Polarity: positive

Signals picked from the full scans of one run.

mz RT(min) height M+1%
160.985 14.14 7.3e0 -
165.994 14.16 2.0e1 -
138.976 14.16 1.7e1 -
476.432 14.16 8.1e0 -
646.626 14.16 8.1e0 -
252.852 14.16 7.1e0 -
279.236 14.18 1.9e1 -
101.073 14.19 2.6e1 -
578.565 14.19 1.3e1 -
100.963 14.19 1.1e1 -
223.988 14.20 2.4e1 -
101.973 14.20 8.1e0 -
244.884 14.21 1.6e1 -
117.959 14.21 1.3e1 -
291.895 14.21 7.4e0 -
531.385 14.22 1.3e1 -
154.966 14.22 1.2e1 -
632.616 14.22 1.0e1 -
546.496 14.22 1.0e1 -
256.921 14.24 1.8e1 -
165.988 14.24 1.6e1 -
715.209 14.24 8.1e0 -
141.984 14.25 4.0e1 -
186.976 14.27 3.1e1 -
113.963 14.27 1.5e1 -
156.992 14.27 1.3e1 -
522.509 14.27 8.2e0 -
606.617 14.27 8.1e0 -
619.428 14.27 6.5e0 -
552.537 14.28 1.1e1 -
182.964 14.29 3.1e1 -
284.918 14.29 2.5e1 -
592.575 14.29 1.3e1 -
464.425 14.29 1.2e1 -
113.515 14.29 8.1e0 -
576.542 14.30 1.4e1 -
452.416 14.30 1.1e1 -
140.993 14.32 4.3e1 -
618.598 14.32 1.1e1 -
620.615 14.32 1.1e1 -
600.534 14.32 8.1e0 -
594.598 14.32 1.6e1 -
110.018 14.33 2.1e1 -
241.893 14.33 2.0e1 -
256.914 14.33 1.8e1 -
125.974 14.33 1.1e1 -
540.434 14.33 1.0e1 -
591.551 14.33 8.1e0 -
186.981 14.34 4.0e1 -
101.073 14.34 3.2e1 -
380.330 14.34 1.1e1 -
542.466 14.34 1.0e1 -
149.022 14.34 7.1e0 -
482.422 14.35 1.4e1 -
702.526 14.35 1.1e1 -
466.433 14.36 2.6e1 -
245.881 14.36 2.4e1 -
141.955 14.36 1.8e1 -
158.963 14.36 1.7e1 -
568.585 14.36 1.2e1 -
364.338 14.36 9.1e0 -
456.447 14.36 7.1e0 -
165.992 14.37 1.4e1 -
639.170 14.37 9.9e0 -
244.886 14.37 9.1e0 -
356.296 14.37 7.1e0 -
160.976 14.37 7.1e0 -
286.908 14.38 1.3e1 -
487.357 14.39 1.8e1 -
602.566 14.39 8.1e0 -
223.992 14.40 3.0e1 -
256.918 14.40 1.6e1 -
662.655 14.40 1.3e1 -
453.789 14.40 1.1e1 -
377.312 14.40 7.1e0 -
140.996 14.41 5.2e1 -
470.460 14.41 9.1e0 -
532.491 14.41 8.1e0 -
100.012 14.42 2.7e1 -
115.964 14.42 2.7e1 -
114.015 14.42 1.3e1 -
476.422 14.42 9.9e0 -
141.984 14.43 5.0e1 -
101.512 14.43 1.3e1 -
548.524 14.43 1.1e1 -
568.556 14.43 1.0e1 -
552.554 14.43 1.5e1 -
101.965 14.43 1.1e1 -
579.556 14.43 7.1e0 -
422.385 14.44 2.1e1 -
506.470 14.44 1.8e1 -
608.607 14.44 1.4e1 -
102.127 14.45 7.5e0 -
284.913 14.46 3.3e1 -
538.528 14.46 1.1e1 -
245.881 14.47 3.4e1 -
580.583 14.47 1.2e1 -
630.594 14.47 1.0e1 -
632.622 14.47 9.1e0 -
178.993 14.47 6.6e0 -
223.991 14.48 2.5e1 -
595.592 14.48 1.0e1 -
690.686 14.48 7.1e0 -
536.520 14.49 1.4e1 -
534.498 14.49 1.3e1 -
478.441 14.49 1.2e1 -
610.646 14.49 1.2e1 -
117.962 14.50 1.5e1 -
522.491 14.50 1.3e1 -
606.583 14.50 1.3e1 -
114.018 14.50 9.1e0 -
141.979 14.51 6.0e1 -
311.263 14.52 2.6e1 -
165.995 14.52 1.7e1 -
223.985 14.53 2.4e1 -
575.513 14.53 1.3e1 -
101.507 14.53 1.3e1 -
648.637 14.53 9.1e0 -
182.963 14.54 4.3e1 -
244.882 14.54 1.5e1 -
138.983 14.54 1.2e1 -
651.652 14.54 1.0e1 -
579.564 14.54 8.1e0 -
663.681 14.54 8.1e0 -
539.187 14.54 2.5e1 -
532.479 14.54 1.4e1 -
660.643 14.54 7.1e0 -
650.663 14.55 1.3e1 -
674.657 14.55 9.1e0 -
487.359 14.55 8.1e0 -
598.490 14.55 7.5e0 -
607.604 14.56 1.2e1 -
580.587 14.56 1.1e1 -
492.457 14.58 1.7e1 47
518.465 14.59 1.3e1 -
542.475 14.59 9.1e0 -
534.495 14.60 1.6e1 -
550.528 14.60 1.2e1 -
153.956 14.60 7.1e0 -
448.253 14.60 1.8e1 -
483.257 14.60 9.1e0 -
715.192 14.60 8.1e0 -
100.965 14.60 8.0e0 -
538.539 14.61 1.9e1 -
616.557 14.61 1.4e1 -
101.009 14.61 1.3e1 -
638.666 14.61 1.1e1 -
142.994 14.62 2.1e1 -
568.568 14.62 1.8e1 -
270.101 14.62 1.6e1 -
565.547 14.62 1.3e1 -
146.982 14.62 8.1e0 -
186.979 14.63 3.9e1 -
145.957 14.63 3.2e1 -
578.567 14.63 2.5e1 -
592.576 14.63 2.1e1 -
101.071 14.64 2.5e1 -
574.521 14.64 1.0e1 -
597.625 14.64 8.1e0 -
533.493 14.64 7.1e0 -
141.984 14.65 4.9e1 -
480.456 14.65 2.6e1 -
456.468 14.65 9.1e0 -
481.473 14.65 8.1e0 -
678.695 14.65 7.1e0 -
634.615 14.66 1.7e1 -
579.569 14.66 1.2e1 -
660.626 14.66 1.2e1 -
654.334 14.67 1.9e1 -
394.344 14.67 9.1e0 -
658.500 14.67 8.2e0 -
539.192 14.68 2.1e1 -
558.507 14.68 1.5e1 -
600.537 14.68 1.0e1 -
215.890 14.68 8.1e0 -
505.254 14.69 2.7e1 -
496.480 14.69 2.3e1 -
608.606 14.69 2.2e1 -
537.512 14.69 9.8e0 -
715.208 14.69 9.1e0 -
566.556 14.70 2.6e1 -
113.967 14.70 1.3e1 -
115.968 14.71 3.3e1 -
101.012 14.71 1.3e1 -
635.639 14.71 1.0e1 -
590.563 14.71 1.4e1 -
492.451 14.72 2.3e1 -
540.548 14.72 1.9e1 -
588.545 14.72 1.4e1 -
100.962 14.72 8.9e0 -
109.518 14.72 7.1e0 -
539.199 14.73 2.5e1 -
380.341 14.73 1.4e1 -
621.630 14.73 1.3e1 -
182.192 14.73 1.3e1 -
453.792 14.74 1.7e1 -
408.373 14.74 9.1e0 -
146.980 14.74 7.1e0 -
608.619 14.75 1.8e1 -
442.454 14.75 8.1e0 -
505.246 14.76 2.1e1 -
576.547 14.76 1.9e1 -
448.257 14.76 1.9e1 -
644.605 14.76 1.2e1 -
509.494 14.76 1.0e1 -
454.438 14.76 1.0e1 -
149.023 14.76 6.4e0 -
566.567 14.76 2.6e1 -
646.610 14.76 1.4e1 -
554.473 14.76 1.1e1 -
313.275 14.77 3.7e1 -
560.529 14.77 2.0e1 -
674.654 14.77 1.8e1 -
101.965 14.77 9.1e0 -
140.998 14.78 5.3e1 -
552.555 14.78 2.6e1 -
579.556 14.78 1.4e1 -
635.627 14.78 9.1e0 -
429.303 14.78 8.1e0 -
622.624 14.79 2.1e1 -
590.573 14.79 1.9e1 -
593.587 14.79 1.3e1 -
335.263 14.79 8.4e0 -
245.886 14.80 3.4e1 -
241.887 14.80 2.0e1 -
674.668 14.80 1.1e1 -
586.540 14.80 8.1e0 -
145.954 14.81 3.4e1 -
311.262 14.81 2.4e1 -
484.484 14.81 1.7e1 -
541.199 14.82 2.1e1 -
662.642 14.82 1.6e1 -
313.904 14.82 1.0e1 -
644.617 14.82 1.5e1 -
114.014 14.82 1.4e1 -
498.494 14.83 2.0e1 -
537.529 14.83 1.6e1 -
553.564 14.83 1.3e1 -
578.572 14.84 2.9e1 -
311.256 14.84 2.4e1 -
572.505 14.84 1.7e1 -
606.608 14.85 2.5e1 -
554.560 14.85 2.4e1 50
271.103 14.85 1.5e1 -
102.122 14.85 7.7e0 -
505.253 14.86 3.0e1 -
536.526 14.86 2.1e1 -
241.889 14.86 2.1e1 -
117.962 14.86 1.3e1 -
125.969 14.86 1.0e1 -
508.483 14.87 3.1e1 -
550.531 14.87 2.8e1 -
506.473 14.87 2.5e1 -
604.579 14.87 2.5e1 -
494.456 14.87 2.2e1 -
544.490 14.87 1.5e1 -
492.457 14.87 1.9e1 -
146.983 14.87 1.4e1 -
511.504 14.87 1.1e1 -
631.597 14.87 1.0e1 -
282.282 14.88 3.2e1 -
538.532 14.88 3.0e1 -
590.566 14.88 2.7e1 -
496.488 14.88 2.5e1 -
567.570 14.88 1.4e1 -
542.197 14.88 1.1e1 -
524.517 14.89 2.8e1 -
608.622 14.89 2.5e1 -
616.567 14.89 1.8e1 -
485.483 14.89 7.1e0 -
564.542 14.90 2.9e1 -
466.268 14.90 1.9e1 -
630.596 14.90 1.4e1 -
565.562 14.90 1.0e1 -
102.090 14.90 8.7e0 -
514.529 14.91 1.4e1 -
506.257 14.91 1.0e1 -
512.512 14.92 2.3e1 -
649.646 14.92 1.7e1 -
523.503 14.92 1.6e1 -
658.618 14.92 1.5e1 -
113.513 14.92 8.1e0 -
426.407 14.92 7.1e0 -
532.487 14.93 2.3e1 -
618.589 14.93 2.3e1 -
113.963 14.93 1.4e1 -
577.550 14.93 1.2e1 -
573.523 14.93 8.1e0 -
147.952 14.93 7.8e0 -
505.259 14.93 3.2e1 -
560.523 14.93 2.5e1 -
580.569 14.93 2.4e1 -
526.519 14.93 1.8e1 -
114.017 14.93 1.6e1 -
182.185 14.93 1.5e1 -
700.667 14.93 1.0e1 -
482.473 14.94 2.4e1 -
102.127 14.94 1.5e1 -
408.373 14.94 1.1e1 -
137.964 14.94 1.1e1 -
100.013 14.95 4.2e1 -
524.528 14.95 2.4e1 -
484.480 14.95 2.1e1 -
574.531 14.95 1.8e1 -
464.435 14.95 1.2e1 -
158.961 14.95 1.1e1 -
637.662 14.95 9.1e0 -
646.606 14.96 2.4e1 -
607.596 14.96 2.3e1 -
256.918 14.96 2.2e1 -
672.637 14.96 1.9e1 -
480.446 14.96 1.8e1 44
223.992 14.97 3.2e1 -
165.991 14.97 3.0e1 -
538.538 14.97 2.4e1 -
596.603 14.97 2.4e1 -
540.557 14.97 2.3e1 -
632.610 14.97 2.0e1 -
670.616 14.97 1.4e1 -
313.274 14.98 4.8e1 -
603.546 14.98 1.4e1 -
611.626 14.98 1.1e1 -
927.241 14.98 9.6e0 -
336.320 14.98 9.1e0 -
546.502 14.99 3.1e1 -
511.507 14.99 1.7e1 -
656.629 14.99 1.3e1 -
224.992 14.99 8.1e0 -
578.566 15.00 3.0e1 -
520.488 15.00 2.9e1 -
114.013 15.00 2.4e1 -
183.961 15.00 1.1e1 -
522.506 15.01 3.9e1 -
467.281 15.01 1.8e1 -
581.579 15.01 1.8e1 -
521.483 15.01 1.6e1 -
564.561 15.02 3.5e1 -
605.575 15.02 2.2e1 -
577.542 15.02 1.7e1 -
716.717 15.02 1.2e1 -
562.536 15.03 3.6e1 -
552.545 15.03 3.1e1 -
512.515 15.03 2.6e1 -
117.962 15.03 2.3e1 -
469.470 15.03 9.1e0 -
284.910 15.04 5.0e1 -
541.196 15.04 2.9e1 -
453.788 15.04 3.4e1 -
480.458 15.04 2.5e1 -
593.595 15.04 1.9e1 -
380.338 15.04 1.7e1 -
182.963 15.05 5.7e1 -
636.643 15.05 3.1e1 -
138.981 15.05 2.9e1 -
466.437 15.05 2.2e1 -
554.446 15.05 1.4e1 -
570.585 15.05 1.4e1 -
584.619 15.05 1.3e1 -
422.388 15.05 1.0e1 -
112.088 15.05 7.5e0 -
284.914 15.06 4.7e1 -
223.988 15.06 4.0e1 -
582.587 15.06 3.3e1 -
560.515 15.06 3.1e1 -
538.528 15.06 3.1e1 -
535.497 15.06 1.9e1 -
527.545 15.06 1.3e1 -
102.505 15.06 8.1e0 -
447.247 15.07 5.9e1 -
522.498 15.07 4.4e1 -
550.533 15.07 3.4e1 -
494.478 15.07 3.2e1 -
508.484 15.07 2.9e1 -
674.654 15.07 2.5e1 -
537.520 15.07 2.1e1 -
270.100 15.07 1.8e1 -
589.535 15.07 1.4e1 -
540.203 15.07 1.3e1 -
188.978 15.07 1.1e1 -
617.592 15.08 2.0e1 -
313.910 15.08 2.0e1 -
652.675 15.08 1.7e1 -
470.464 15.08 1.4e1 -
583.617 15.08 1.4e1 -
408.368 15.08 1.1e1 -
186.982 15.09 5.5e1 -
110.019 15.09 3.3e1 -
633.613 15.09 1.5e1 -
147.951 15.09 1.0e1 -
682.159 15.09 7.1e0 -
540.545 15.09 4.3e1 -
244.887 15.09 3.3e1 -
676.660 15.09 2.1e1 -
492.455 15.09 1.9e1 -
533.484 15.09 1.8e1 -
507.476 15.09 1.7e1 -
495.477 15.09 1.4e1 -
271.096 15.09 1.3e1 -
456.463 15.09 1.2e1 -
927.248 15.09 1.1e1 -
